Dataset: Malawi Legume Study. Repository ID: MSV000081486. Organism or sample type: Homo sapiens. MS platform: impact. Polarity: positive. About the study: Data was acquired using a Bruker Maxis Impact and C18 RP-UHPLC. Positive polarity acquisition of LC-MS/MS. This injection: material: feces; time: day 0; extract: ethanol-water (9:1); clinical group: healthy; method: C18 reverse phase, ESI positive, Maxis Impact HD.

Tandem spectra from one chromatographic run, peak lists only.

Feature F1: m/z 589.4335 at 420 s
97.0656|27
99.9874|37
151.1151|30
163.0448|30
228.9810|65
231.0788|27
260.0551|46
264.2026|27
295.0732|31
307.0602|26
327.2802|62
435.6643|35
443.8069|42
444.2439|31
478.3197|27
489.4994|29
517.2227|27
541.3824|29
552.7994|31
586.3383|39
587.4165|27
589.4301|1000

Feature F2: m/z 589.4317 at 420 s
141.0717|44
175.1374|29
192.9471|32
199.1496|29
225.0444|38
228.0387|28
236.2423|32
257.0084|32
260.1442|38
337.1054|31
343.1650|75
343.2325|56
372.1659|31
376.1949|28
459.2456|26
474.2664|32
531.3618|29
553.3492|31
559.0468|34
586.4747|26
587.5486|31
589.4311|1000

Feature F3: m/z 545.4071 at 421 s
99.0790|45
104.1111|84
126.0559|34
149.1346|36
162.1133|54
165.0985|39
262.9030|39
267.9459|35
305.2509|54
313.0930|34
317.8644|44
339.2867|32
347.0070|43
433.7342|34
435.3311|34
436.9793|43
461.2768|44
487.2913|98
488.2781|44
489.2878|40
543.3346|58
545.4052|1000

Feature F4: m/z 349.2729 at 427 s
95.0863|111
184.0703|47
185.1527|45
198.0611|56
212.1197|34
253.0414|53
264.8711|36
283.0802|36
321.2404|38
325.8868|49
347.1125|77
347.2010|94
349.2743|1000

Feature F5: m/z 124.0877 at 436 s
83.0591|50
116.9641|85
124.0895|1000

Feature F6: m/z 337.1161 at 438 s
145.0233|639
171.0323|528
188.9915|944
194.1822|528
208.0529|500
255.0319|1000
281.1055|556
335.2510|861
335.2766|861

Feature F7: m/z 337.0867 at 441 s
80.9519|469
81.0682|735
125.0193|1000
147.0859|449
213.8599|469
226.9516|367
231.0080|551
270.9759|469
289.8740|327
306.0424|367
335.2477|898

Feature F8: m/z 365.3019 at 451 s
184.8897|62
198.8966|86
209.1481|62
225.2117|55
227.2838|89
227.9501|77
264.2767|77
299.1102|58
304.9752|49
328.2274|55
344.0896|98
345.7553|65
356.2364|77
361.2371|58
362.8293|68
363.2856|154
363.3740|55
365.2983|1000

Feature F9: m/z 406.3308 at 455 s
80.0587|65
200.9565|95
209.0298|71
252.8665|77
264.2722|71
265.2805|80
321.2036|60
339.2148|51
360.3347|140
361.3223|57
379.2510|110
406.3260|1000

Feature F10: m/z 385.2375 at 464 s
85.0242|82
109.0652|88
118.0835|49
124.0475|58
128.0656|47
129.0728|60
139.9922|60
145.1018|52
184.8950|104
191.8598|55
230.1054|55
243.8426|58
283.9626|49
287.1245|52
323.6836|79
325.1569|60
326.3272|68
338.3434|175
344.0936|79
383.2008|60
383.3109|121
385.2350|1000

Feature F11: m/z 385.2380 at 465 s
80.9485|61
100.0736|66
123.1175|63
185.0497|63
185.8958|53
202.8800|48
219.0023|71
227.1742|61
234.2272|48
237.0021|63
242.8529|53
244.8503|51
265.0017|56
287.1188|56
324.7943|53
338.3128|81
338.3413|129
339.6691|93
383.1331|53
383.2287|53
383.3114|96
385.2367|1000

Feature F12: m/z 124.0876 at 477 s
97.0303|34
124.0877|1000

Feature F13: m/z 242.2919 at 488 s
106.8954|842
109.0988|1000
208.8860|552
210.8903|526
225.1105|421
238.8678|500

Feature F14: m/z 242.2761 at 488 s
129.9898|373
140.8919|269
163.1005|403
184.8905|1000
201.1126|328
228.8978|313

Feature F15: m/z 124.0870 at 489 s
123.0570|44
123.0927|107
123.9546|41
124.0869|1000

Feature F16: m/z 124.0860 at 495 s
123.0662|22
123.0931|86
123.9620|21
124.0400|39
124.0877|1000

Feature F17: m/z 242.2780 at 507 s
161.1073|880
185.8856|1000

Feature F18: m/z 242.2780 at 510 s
90.9765|897
107.9690|655
116.9694|793
160.0781|862
161.0799|759
184.8966|655
192.8697|690
197.0359|1000
233.9049|793

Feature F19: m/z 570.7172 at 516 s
80.9468|53
90.9795|67
180.0260|51
184.8921|135
216.9159|55
228.0294|55
242.1304|67
283.2878|59
284.8179|78
300.2860|151
352.9426|50
359.7562|65
404.9129|55
428.2616|48
448.2983|57
482.7579|74
527.3672|50
532.3343|50
567.8644|51
568.4815|61
568.5651|292
570.7186|1000

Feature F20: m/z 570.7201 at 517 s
87.0418|58
109.0632|71
117.0862|99
174.0449|63
176.1512|81
206.8732|73
226.9508|61
239.9933|56
264.2613|56
283.2808|71
284.8205|99
333.1782|61
342.7747|111
431.9277|66
456.8094|76
460.6909|68
482.8310|71
495.4023|58
550.4808|61
568.4545|83
568.5726|331
570.7206|1000

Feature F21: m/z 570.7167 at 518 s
80.9380|84
80.9511|81
81.0309|110
105.0672|65
115.0763|78
132.9830|81
151.0774|81
166.0867|62
209.1201|86
224.8796|65
233.9081|97
244.8434|86
285.3144|73
355.0878|67
356.1461|89
412.8907|67
538.8328|105
553.6780|102
563.9983|86
567.5989|129
568.5696|526
570.7186|1000

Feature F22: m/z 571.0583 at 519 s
140.0733|111
151.8540|61
165.1613|69
184.8909|137
186.1092|67
282.2797|95
284.2906|69
300.2974|71
312.3204|65
339.2640|59
342.7765|67
348.1051|59
381.0064|69
414.7734|90
420.2660|59
446.8132|69
505.0853|82
505.6710|59
507.2639|71
524.4283|92
568.5699|141
571.0501|1000

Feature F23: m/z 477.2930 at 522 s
80.9472|400
93.9599|640
133.9813|460
139.0341|560
153.0006|580
183.9619|440
184.8853|540
243.9425|660
253.0519|520
254.0494|460
256.2646|660
278.2404|640
291.1573|420
294.8702|400
302.8149|400
309.1209|600
337.1042|420
358.2485|500
363.1796|560
365.1739|1000
412.1677|400
423.2304|400

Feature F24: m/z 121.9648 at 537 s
121.0778|67
121.9458|60
121.9664|1000
122.0706|60
122.0968|240

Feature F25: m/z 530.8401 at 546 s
90.9772|171
156.0786|74
158.9630|215
174.9960|70
184.8886|134
190.8743|84
190.8971|161
191.8923|128
197.0825|70
207.0538|74
222.9784|74
226.9534|1000
227.9526|77
267.1229|114
294.9291|77
296.9681|70
360.8439|77
361.1732|87
362.9377|114
460.9938|74
489.5484|74
529.2145|107

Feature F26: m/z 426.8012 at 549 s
90.9763|1000
108.9843|57
117.9587|71
135.0811|71
135.1170|96
163.1130|91
165.0655|68
165.0915|65
166.0892|57
177.0982|102
190.8999|59
205.1178|68
226.9547|127
232.0705|59
252.8701|62
350.0502|68
354.3319|91
402.3254|71
410.3961|82
425.2371|62
425.2654|65
425.2923|113

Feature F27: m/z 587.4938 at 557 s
80.9359|85
90.9751|115
120.8985|85
158.9692|85
180.1078|102
182.9982|85
184.8879|139
192.9008|88
218.9447|153
284.8138|180
293.1468|98
294.9331|95
302.8188|142
303.2250|129
315.2064|159
351.1239|88
352.7997|173
445.0628|88
472.7408|92
553.3453|92
585.4856|1000
587.5010|824

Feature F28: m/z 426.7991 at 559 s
90.9770|1000
147.0866|81
159.0744|68
159.1174|122
184.8729|79
190.8935|62
193.0479|60
205.1181|65
215.0652|57
220.9355|76
222.9766|57
240.0828|68
242.8462|70
258.9018|65
259.9003|60
310.8419|81
312.2948|95
324.1961|60
326.0441|70
408.4068|60
409.3899|76
424.4609|60

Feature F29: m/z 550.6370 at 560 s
147.0152|28
158.9643|57
169.0258|19
195.0997|20
216.9238|55
224.2317|18
226.9527|58
227.9248|18
244.8496|18
268.3029|37
269.1046|24
296.3315|26
298.3464|77
299.3494|39
354.9736|20
405.4953|51
468.9780|19
484.1122|22
534.5565|20
547.4082|44
548.5563|27
550.6310|1000

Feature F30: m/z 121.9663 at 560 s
119.0139|91
121.9667|1000

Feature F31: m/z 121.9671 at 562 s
88.0434|167
121.9639|1000

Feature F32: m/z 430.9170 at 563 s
90.9746|542
95.0845|73
149.0986|73
154.0206|83
158.9673|449
177.0931|89
184.8893|188
226.9539|1000
227.1200|67
227.9607|67
264.9929|102
265.1525|127
296.9726|64
330.1807|61
346.7844|64
357.1327|64
363.0099|64
401.3016|89
407.0228|64
428.3012|127
429.2807|239
429.3102|140

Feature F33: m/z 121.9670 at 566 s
80.9305|54
106.0735|81
121.9666|1000

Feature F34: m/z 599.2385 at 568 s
81.0722|293
137.0596|252
146.9072|697
147.9127|364
162.9083|414
164.9248|455
185.0385|232
214.8802|273
214.9032|232
229.0027|354
230.8908|394
231.8928|303
232.9122|1000
245.1456|252
349.0072|283
529.4288|344
532.2659|505
541.1944|313
549.2542|545
596.3868|545
597.2366|263
599.2440|697

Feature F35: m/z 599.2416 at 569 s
91.9774|186
144.9184|257
146.9100|307
147.9097|236
162.8818|350
162.9081|571
164.9263|336
178.9003|157
184.8887|550
230.9149|186
231.8878|379
232.9118|1000
234.9106|300
294.2266|171
315.1175|150
328.2280|157
531.2438|400
532.2563|186
550.2725|300
574.9753|164
595.3494|171
597.3864|236

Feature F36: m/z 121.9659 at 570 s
121.0389|113
121.9673|1000
122.0691|103
122.0919|143

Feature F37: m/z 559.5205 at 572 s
81.9989|82
90.9776|121
129.9875|93
158.9661|130
208.8933|76
222.9816|99
226.9507|726
283.2810|133
299.1267|82
333.8376|88
352.9010|90
354.9063|88
363.1969|65
420.8034|90
443.1753|71
446.9243|68
486.9186|93
488.9408|107
490.9244|68
518.9805|93
557.4442|71
559.5236|1000

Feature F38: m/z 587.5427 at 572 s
149.9514|59
184.8855|99
212.9713|61
216.9226|111
226.9561|115
237.9755|52
275.8814|44
337.1318|46
350.8226|59
352.8914|61
353.0136|44
353.8972|44
373.9657|44
420.8994|52
464.2162|55
487.5815|50
521.2060|50
542.9734|71
584.3923|99
584.4531|42
585.5065|88
587.5511|1000

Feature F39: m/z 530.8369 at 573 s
80.9440|48
90.9767|222
158.9638|175
210.1148|45
216.9189|80
226.9511|1000
227.9694|59
231.9706|42
252.0412|42
296.1153|41
362.9348|51
392.9394|45
461.0055|42

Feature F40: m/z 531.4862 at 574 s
80.9460|21
90.9762|161
101.9765|23
158.9632|134
200.9524|37
208.9567|23
209.9135|21
226.9522|438
294.9271|41
304.9318|22
352.8093|25
362.8976|19
371.2258|22
442.8905|25
448.9977|18
450.3082|20
529.3990|50
531.4869|1000

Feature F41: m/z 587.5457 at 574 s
80.9480|27
186.8943|33
216.8864|27
216.9194|65
226.9254|30
226.9512|47
252.8820|46
268.0050|35
269.8687|33
285.2186|29
293.8682|30
308.2804|31
352.8979|42
354.8169|38
368.9423|28
449.9382|29
544.6652|33
554.4349|29
573.8076|39
584.5499|36
585.4763|50
587.5483|1000

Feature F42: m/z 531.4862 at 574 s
90.9765|64
158.9648|124
162.9993|19
226.9531|393
227.9592|18
294.9392|31
322.9738|19
362.9297|18
463.8273|19
529.2186|17
531.4863|1000

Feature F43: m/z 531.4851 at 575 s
80.9487|21
90.9761|112
158.9656|58
226.9521|485
234.0240|22
294.9454|21
328.9163|25
331.0991|20
499.0455|23
531.4855|1000

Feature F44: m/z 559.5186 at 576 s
80.9496|82
90.9697|95
158.9632|434
184.8896|146
216.9216|175
218.9203|71
220.9237|79
226.0790|74
226.9531|148
256.9581|61
273.1849|58
284.8210|69
294.9420|61
337.0960|63
354.8957|77
390.9300|61
473.2694|63
485.0157|61
492.9991|90
557.0068|66
557.2951|71
559.5193|1000

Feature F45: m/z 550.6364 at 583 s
80.9475|20
90.9734|29
211.9696|32
216.9287|49
217.1012|31
226.9509|56
243.9439|54
248.0976|24
284.9790|27
296.3334|29
298.3464|93
299.3604|47
326.8732|20
345.2022|20
364.9929|28
381.2166|20
414.8617|22
508.9902|29
530.3494|31
538.9199|23
548.5533|23
550.6289|1000

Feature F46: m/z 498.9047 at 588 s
90.9773|551
106.9650|63
158.9623|246
159.9716|63
216.9222|63
226.9169|81
226.9526|1000
228.9546|59
268.9588|59
272.9768|56
294.9463|132
327.8799|71
330.9016|61
332.2232|90
347.2504|90
362.9365|339
363.9341|127
364.9008|71
429.0999|56
430.9402|83
453.2606|76
496.5358|107

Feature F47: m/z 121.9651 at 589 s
80.0497|49
83.0574|42
85.8855|89
119.0090|73
121.9649|1000

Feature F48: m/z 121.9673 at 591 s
98.9520|66
121.9674|1000

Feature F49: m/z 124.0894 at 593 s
83.0599|32
84.0566|9
105.9548|8
124.0876|1000

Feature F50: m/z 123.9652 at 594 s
83.0596|134
84.0842|151
122.0940|99
123.9645|1000

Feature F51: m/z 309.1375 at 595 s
90.9761|381
107.9670|762
140.9715|738
158.9659|1000
175.0336|524
208.1111|548
268.2970|524
268.9987|667

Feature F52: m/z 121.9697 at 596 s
120.9679|58
121.9670|1000
122.0701|62
122.0971|135

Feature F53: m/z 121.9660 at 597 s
105.0439|40
121.9655|1000

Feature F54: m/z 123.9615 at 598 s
122.9653|13
123.0902|125
123.9634|69
124.0335|12
124.0875|1000

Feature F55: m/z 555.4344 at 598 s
82.9439|80
90.9771|633
111.0039|97
158.9646|100
200.9491|80
206.1523|146
216.9246|421
226.9529|212
236.9693|80
273.1809|289
293.9281|103
327.2270|567
336.9374|89
344.2244|109
422.8721|83
422.9639|86
507.0705|92
551.6428|92
552.6357|384
553.3496|232
553.3937|103
555.4385|1000

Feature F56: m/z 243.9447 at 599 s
90.9724|55
107.9657|108
113.1311|67
198.9612|72
228.8890|48
242.2352|80
242.2872|1000

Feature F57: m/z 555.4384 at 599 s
104.0278|88
117.0895|105
216.9219|80
226.9517|193
239.2456|70
273.1765|145
286.9186|88
296.3415|75
298.3447|78
327.2305|315
328.1981|75
328.2308|88
329.2307|78
407.2682|75
483.8973|115
488.9493|105
530.7557|70
551.6337|152
552.6229|152
553.3466|230
553.8569|102
555.4318|1000

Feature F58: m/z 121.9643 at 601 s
107.0610|71
121.9664|1000

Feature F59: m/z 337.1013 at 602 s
116.0116|35
132.9863|38
135.0087|31
158.9616|37
236.0542|49
266.9851|24
268.9736|34
337.1055|1000

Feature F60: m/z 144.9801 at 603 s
121.9668|1000
123.9648|78
131.9608|108
144.9825|308

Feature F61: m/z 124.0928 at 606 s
83.0592|631
84.0564|1000
117.9405|842

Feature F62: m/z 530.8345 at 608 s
90.9776|153
158.9662|228
226.9135|45
226.9526|1000
227.9554|94
399.9428|45

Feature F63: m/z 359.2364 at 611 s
80.9473|221
90.9770|779
132.9863|326
156.9982|372
158.9656|1000
222.9841|186
223.9709|186
226.9487|395
226.9717|326
312.0284|268
353.1546|244
357.2011|372
357.2560|244
